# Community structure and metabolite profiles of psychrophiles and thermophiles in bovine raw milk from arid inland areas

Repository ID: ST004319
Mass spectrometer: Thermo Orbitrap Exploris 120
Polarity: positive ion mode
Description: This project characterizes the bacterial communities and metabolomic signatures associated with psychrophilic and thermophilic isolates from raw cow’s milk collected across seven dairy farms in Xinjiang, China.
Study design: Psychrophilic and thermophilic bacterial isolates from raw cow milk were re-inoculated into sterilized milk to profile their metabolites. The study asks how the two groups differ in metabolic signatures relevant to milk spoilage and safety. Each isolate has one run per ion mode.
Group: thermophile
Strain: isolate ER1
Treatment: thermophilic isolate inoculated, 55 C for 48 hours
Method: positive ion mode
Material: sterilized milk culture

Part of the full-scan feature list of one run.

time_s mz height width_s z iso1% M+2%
78 240.181 4.9e4 3 - - -
79 187.960 5.3e4 40 - - -
79 166.086 7.6e4 4 - - -
79 159.962 7.5e4 63 - - -
79 258.886 5.6e4 47 - - -
79 227.983 5.0e4 60 - - -
79 236.939 4.6e4 112 - - -
80 265.196 7.8e4 9 - - -
80 171.993 4.6e5 120 - - -
80 148.977 5.2e5 64 - - -
81 130.008 1.4e5 25 - - -
81 113.968 4.7e4 3 - - -
81 394.134 5.9e4 12 - - -
81 115.964 2.0e5 4 - - -
81 125.986 1.5e5 11 - - -
82 117.935 7.4e4 66 - - -
82 521.335 1.8e5 3 1 30 30
82 111.968 1.6e5 13 - - -
82 102.091 4.5e4 3 - - -
82 160.965 4.0e4 14 - - -
82 485.359 3.5e5 4 1 34 6
82 184.170 6.7e4 4 - - -
82 119.014 4.4e4 18 - - -
82 149.988 3.6e4 31 - - -
83 156.966 2.7e5 132 1 5 -
83 115.964 1.9e5 1 - - -
83 145.930 3.6e4 37 - - -
83 165.983 6.8e4 145 - - -
84 130.008 1.4e5 133 - - -
84 187.094 1.2e5 4 1 11 -
84 165.112 4.0e4 5 - - -
84 115.964 1.8e5 5 - - -
84 102.013 4.6e4 2 - - -
85 152.995 4.7e4 124 - - -
87 300.700 5.1e4 37 - - -
87 102.013 3.8e4 2 - - -
88 112.018 2.2e5 2 - - -
89 118.528 1.0e5 157 - - -
89 100.076 3.4e4 9 - - -
90 258.170 2.5e5 4 1 15 -
90 115.964 1.8e5 5 - - -
90 126.972 1.5e5 58 - - -
91 196.065 4.2e4 6 - - -
91 441.332 4.0e4 6 1 41 -
92 316.212 1.0e5 10 1 21 -
92 114.965 5.6e4 19 - - -
93 124.087 1.3e5 5 - - -
93 222.173 4.8e4 5 - - -
93 346.222 4.8e5 5 1 18 3
94 101.012 3.4e4 5 - - -
95 111.020 5.1e5 98 - - -
95 115.964 1.7e5 2 - - -
95 300.199 1.3e5 37 - - -
95 124.087 1.3e5 18 - - -
96 139.982 3.4e5 28 - - -
97 125.986 1.4e5 11 - - -
97 102.013 3.9e4 4 - - -
97 239.149 1.2e5 7 1 13 -
98 167.977 1.8e5 147 - - -
98 115.964 1.7e5 6 1 8 -
99 111.968 1.6e5 12 - - -
99 102.013 4.0e4 7 - - -
99 112.018 2.0e5 2 - - -
99 599.390 3.8e4 32 - - -
101 128.951 1.1e5 18 - - -
102 130.050 1.0e5 17 - - -
103 125.986 1.3e5 1 - - -
103 267.902 4.5e4 107 - - -
104 125.986 1.3e5 10 - - -
106 111.968 1.6e5 10 - - -
106 114.967 6.0e4 30 - - -
107 302.196 7.9e4 7 - - -
107 102.013 3.8e4 4 - - -
109 102.013 3.6e4 1 - - -
111 115.964 1.5e5 3 - - -
112 102.013 3.8e4 3 - - -
113 115.964 1.5e5 3 - - -
113 199.157 7.5e4 8 - - -
114 102.013 3.9e4 3 - - -
114 124.087 1.0e5 2 - - -
116 115.964 1.4e5 2 - - -
116 141.979 3.5e4 116 - - -
116 124.087 9.3e4 15 - - -
118 115.964 1.5e5 3 - - -
118 102.013 3.7e4 3 - - -
118 209.138 1.4e5 8 1 9 -
119 111.968 1.5e5 9 - - -
119 231.120 1.2e5 8 - - -
119 127.039 1.4e5 56 - - -
119 125.986 1.4e5 12 - - -
119 293.191 4.6e4 14 - - -
120 287.889 4.8e4 148 - - -
121 115.964 1.3e5 4 - - -
123 265.698 4.3e4 10 - - -
125 265.196 1.2e5 12 - - -
126 115.964 1.3e5 3 - - -
127 139.982 3.6e5 30 - - -
127 130.050 1.1e5 24 - - -
129 162.998 2.8e5 150 - - -
129 111.968 1.6e5 15 - - -
129 128.951 9.4e4 5 - - -
129 161.003 3.5e4 115 - - -
129 125.986 1.3e5 5 - - -
130 102.013 3.8e4 20 - - -
131 115.964 1.4e5 5 - - -
131 120.024 1.0e5 86 - - -
131 114.965 6.0e4 43 - - -
133 118.030 3.8e4 3 - - -
133 115.964 1.3e5 4 - - -
134 124.087 1.0e5 5 - - -
135 115.964 1.4e5 3 - - -
136 124.087 9.6e4 6 - - -
138 130.966 4.0e5 21 - - -
139 127.039 1.3e5 46 - - -
140 115.964 1.2e5 2 - - -
140 111.968 1.4e5 7 - - -
141 317.215 1.5e5 10 - - -
142 115.964 1.3e5 4 - - -
143 138.986 4.1e4 114 - - -
146 115.964 1.3e5 3 - - -
146 162.002 3.4e4 123 - - -
147 102.013 3.5e4 6 - - -
148 114.967 5.4e4 12 - - -
148 126.972 1.2e5 109 - - -
149 115.964 1.2e5 1 - - -
150 125.986 1.2e5 12 - - -
151 115.964 1.2e5 2 - - -
152 115.964 1.2e5 6 - - -
153 114.965 5.7e4 5 - - -
155 124.087 9.7e4 15 - - -
158 115.964 1.1e5 1 - - -
158 102.013 3.4e4 7 - - -
158 114.091 2.5e5 2 - - -
158 128.951 8.8e4 17 - - -
160 124.087 9.1e4 4 - - -
160 117.935 4.9e4 81 - - -
160 130.966 3.7e5 24 1 2 -
160 149.023 2.8e5 32 - - -
160 112.018 1.6e5 29 - - -
161 115.964 1.1e5 6 - - -
161 124.087 9.9e4 6 - - -
161 169.978 5.3e4 9 - - -
162 130.050 1.1e5 49 - - -
164 140.982 3.5e4 109 - - -
165 125.986 1.1e5 7 - - -
165 114.964 5.7e4 27 - - -
165 344.207 4.0e4 12 1 25 -
166 115.964 1.1e5 8 - - -
166 102.013 3.5e4 20 - - -
168 169.977 4.8e4 3 - - -
170 111.968 1.5e5 15 - - -
171 125.986 1.2e5 30 - - -
174 115.964 1.0e5 2 - - -
174 111.968 1.4e5 6 - - -
175 124.087 1.1e5 3 - - -
176 139.982 3.7e5 71 - - -
176 128.951 8.0e4 27 - - -
176 115.964 1.1e5 19 - - -
179 127.039 1.3e5 20 - - -
179 169.977 5.0e4 12 - - -
180 130.050 9.7e4 2 - - -
183 264.188 9.8e4 12 - - -
186 130.966 3.4e5 36 - - -
186 169.977 5.1e4 12 - - -
188 111.968 1.4e5 62 - - -
188 114.964 4.8e4 12 - - -
189 102.091 5.0e4 8 - - -
190 585.375 4.8e4 12 - - -
191 293.191 2.1e5 12 2 33 -
194 360.238 3.4e4 7 - - -
195 169.977 5.4e4 2 - - -
198 124.087 1.6e5 20 - - -
199 163.039 1.4e5 5 1 12 -
199 130.050 1.1e5 28 - - -
199 202.180 1.7e5 6 1 15 -
199 115.964 1.0e5 8 - - -
199 119.090 5.1e4 201 - - -
200 300.700 1.2e5 10 - - -
200 202.048 7.9e4 5 - - -
200 180.066 4.1e4 8 - - -
200 190.993 1.8e5 158 - - -
201 149.023 2.9e5 27 - - -
201 112.018 1.7e5 42 - - -
201 114.964 4.5e4 6 - - -
201 271.178 1.9e5 4 2 43 -
201 208.133 8.5e4 34 - - -
201 300.199 3.9e5 11 1 11 -
201 387.715 3.4e4 14 - - -
202 768.536 1.2e5 5 1 48 15
202 599.390 6.6e4 8 1 42 -
202 124.087 1.9e5 6 - - -
202 302.196 5.9e4 4 - - -
203 629.401 1.1e5 4 1 31 -
203 102.092 4.3e4 5 - - -
203 315.204 4.7e5 4 2 39 -
203 139.982 2.3e5 20 - - -
203 252.160 7.7e4 16 - - -
203 192.138 6.6e4 20 - - -
203 724.510 4.8e4 2 - - -
203 193.138 3.8e4 5 - - -
204 128.951 9.4e4 14 - - -
204 113.096 9.1e4 4 - - -
204 246.847 6.0e4 3 3 61 -
204 127.039 1.4e5 91 - - -
205 227.500 4.2e5 3 3 47 -
205 340.746 1.3e5 3 2 32 -
205 115.964 9.0e4 7 - - -
206 112.018 1.7e5 10 - - -
206 245.136 1.6e5 5 1 11 -
206 223.154 1.2e5 5 1 14 -
207 280.858 9.9e4 3 - - -
207 406.785 5.4e5 4 2 43 -
207 114.964 4.7e4 22 - - -
207 441.788 4.7e4 7 - - -
208 293.191 2.0e5 4 2 37 -
208 281.192 6.2e4 2 3 36 -
208 420.783 6.1e4 3 2 46 -
208 295.196 4.4e4 5 3 44 -
209 394.134 6.9e4 32 1 28 -
209 376.124 4.1e4 15 - - -
209 290.858 8.2e4 5 3 36 -
209 434.780 3.2e5 4 2 47 -
209 250.847 6.7e4 4 3 48 -
209 375.767 5.5e4 4 2 46 -
210 868.553 3.5e4 4 - - -
210 290.189 5.4e5 5 3 47 -
210 223.488 7.5e4 4 - - -
210 391.780 3.7e4 4 - - -
210 261.522 7.7e4 3 3 58 -
211 270.854 3.7e5 3 3 50 -
211 405.777 1.9e5 3 2 54 -
211 286.201 7.4e4 4 - - -
211 275.514 2.6e5 3 3 54 -
211 278.186 3.1e5 5 2 34 -
211 171.099 2.6e5 4 1 8 -
211 457.295 1.7e5 9 2 35 -
211 412.767 1.0e5 3 - - -
211 413.267 8.5e4 4 - - -
212 115.964 8.5e4 2 - - -
212 161.060 4.9e4 3 - - -
212 149.117 4.7e4 4 - - -
212 208.812 3.9e4 4 3 46 -
212 149.977 3.8e4 4 - - -
212 280.185 1.8e5 4 3 50 -
212 256.179 9.2e4 2 3 66 -
212 337.217 7.2e4 2 2 37 -
212 419.775 6.2e4 4 2 52 -
212 124.087 3.0e5 2 - - -
212 315.204 2.3e5 3 2 42 -
212 283.175 4.3e4 21 - - -
213 321.892 7.6e4 6 3 68 -
213 241.671 1.2e5 6 - - -
213 635.366 8.4e4 3 1 42 -
213 241.922 8.1e4 5 - - -
213 252.929 5.4e5 9 - - -
214 336.902 3.8e5 10 - - -
214 253.430 5.6e4 5 - - -
214 285.529 4.7e4 2 3 57 -
214 504.348 2.0e5 8 2 68 -
214 253.179 2.0e5 9 - - -
214 115.964 8.2e4 2 - - -
214 293.191 7.9e4 3 - - -
214 337.571 4.1e4 9 - - -
215 184.123 3.4e4 4 - - -
215 505.352 4.6e4 8 - - -
215 337.237 1.5e5 8 - - -
216 124.087 3.5e5 3 - - -
216 128.951 9.4e4 33 - - -
216 527.866 6.4e4 6 - - -
216 344.228 5.9e4 9 - - -
216 310.373 4.3e4 4 - - -
216 115.964 8.9e4 22 - - -
216 271.196 8.4e4 2 2 47 -
216 352.246 6.5e4 11 - - -
216 643.417 5.4e4 4 1 42 -
216 170.488 3.9e4 5 - - -
217 850.542 4.5e5 3 1 51 14
217 124.087 3.8e5 6 - - -
217 456.793 3.3e5 10 - - -
217 351.912 2.5e5 10 - - -
217 371.228 3.8e4 5 - - -
217 322.212 1.9e5 4 1 10 -
217 275.526 8.1e4 4 - - -
217 298.861 1.3e5 4 - - -
218 388.254 1.3e5 8 - - -
218 125.986 1.3e5 64 - - -
218 436.145 1.0e5 9 1 21 -
218 262.839 4.4e4 3 - - -
218 111.020 4.8e5 4 - - -
218 130.966 2.6e5 33 - - -
218 223.488 2.2e5 3 - - -
218 275.860 8.3e4 2 - - -
218 290.858 6.8e4 4 3 36 -
218 251.139 5.4e4 2 - - -
218 292.103 3.7e4 15 - - -
218 549.377 3.7e4 2 - - -
218 302.196 7.3e4 3 - - -
218 299.195 6.4e4 3 - - -
218 369.906 4.1e4 7 - - -
218 412.785 5.9e4 3 - - -
218 400.124 4.3e4 8 - - -
219 100.510 3.0e5 17 - - -
219 635.367 2.8e5 2 1 31 25
219 527.364 2.5e5 11 - - -
219 274.942 1.5e5 9 - - -
219 319.540 1.0e5 3 3 44 -
219 447.788 8.9e4 3 2 48 -
219 223.822 8.2e4 3 - - -
219 122.964 6.9e4 29 - - -
219 222.149 5.9e4 6 - - -
219 277.682 5.2e4 6 - - -
219 327.201 5.2e4 1 - - -
219 202.107 5.0e4 5 - - -
219 256.432 4.1e4 2 - - -
219 158.096 3.4e4 16 - - -
219 838.542 1.2e5 3 - - -
219 274.187 7.4e4 6 - - -
219 365.247 5.8e4 3 3 60 -
219 478.806 5.4e4 6 - - -
219 102.091 4.6e4 9 - - -
219 123.117 4.0e4 4 - - -
219 274.691 3.0e5 6 2 23 -
219 132.102 2.0e5 111 - - -
219 208.812 1.7e5 3 3 37 -
219 299.946 1.3e5 7 - - -
219 548.374 1.2e5 9 2 62 -
219 193.139 7.0e4 3 - - -
219 117.935 5.1e4 10 - - -
219 544.350 4.1e4 9 - - -
220 293.191 2.1e5 3 2 25 -
220 365.919 1.5e5 11 3 64 -
220 264.437 1.1e5 7 - - -
220 576.369 7.5e4 8 2 76 -
220 310.574 4.3e4 12 - - -
220 839.545 6.8e4 3 - - -
220 281.523 4.5e4 1 - - -
220 275.514 4.0e4 1 - - -
220 338.203 6.3e4 4 - - -
220 277.932 5.2e4 5 - - -
220 399.926 4.9e4 4 - - -
220 258.170 3.4e4 2 - - -
221 384.582 1.5e5 6 3 53 -
221 193.143 5.5e4 5 - - -
221 547.367 3.7e4 7 - - -
221 555.364 4.1e5 2 1 35 7
221 288.939 1.6e5 5 - - -
221 285.193 1.3e5 3 2 34 -
221 350.207 9.9e4 3 - - -
221 171.125 7.8e4 2 - - -
221 337.217 6.9e4 3 2 39 -
221 926.595 6.8e4 3 1 50 -
221 215.125 2.8e5 9 1 11 -
221 288.688 2.2e5 7 2 26 -
221 299.695 1.8e5 8 - - -
221 310.374 3.4e4 3 - - -
221 360.238 5.4e5 3 1 21 -
221 169.076 1.3e5 3 - - -
222 598.382 9.3e4 7 2 56 -
222 274.438 5.3e4 6 - - -
222 169.977 6.7e4 67 - - -
222 245.136 4.7e4 4 - - -
222 323.528 3.6e4 3 - - -
222 279.120 3.4e4 2 - - -
222 318.868 6.0e4 4 3 58 -
222 299.209 5.2e4 2 - - -
222 338.537 3.9e4 3 - - -
223 491.796 2.2e5 3 2 60 -
223 446.239 1.7e5 2 1 24 -
223 399.257 1.1e5 6 3 68 -
223 223.154 8.0e4 3 - - -
223 365.212 7.4e4 5 2 41 -
223 106.086 3.9e4 2 - - -
223 186.149 3.6e4 3 - - -
223 328.200 5.4e5 3 3 62 -
223 561.364 1.8e5 7 2 64 -
223 643.416 1.7e5 3 1 38 -
223 227.656 4.4e4 7 - - -
223 244.227 4.1e4 5 - - -
223 281.938 8.3e4 6 - - -
223 299.533 7.5e4 4 - - -
223 336.209 7.2e4 4 - - -
224 288.858 6.7e4 3 - - -
224 375.582 5.1e4 6 - - -
224 689.310 3.9e4 2 - - -
224 130.159 1.9e5 19 - - -
224 358.222 4.5e4 3 - - -
224 415.254 3.8e4 5 - - -
224 250.172 3.8e4 2 - - -
224 238.662 5.7e4 9 - - -
224 462.793 3.8e4 2 - - -
225 432.280 1.6e5 5 1 31 -
225 308.865 6.5e4 3 3 62 -
225 292.945 1.3e5 8 - - -
225 324.212 4.2e4 4 - - -
225 387.225 4.0e4 4 - - -
226 284.186 3.8e5 2 2 30 -
226 292.694 3.8e5 10 - - -
226 567.364 3.2e5 2 1 27 7
226 603.341 1.7e5 2 1 38 47
226 316.212 3.7e4 4 - - -
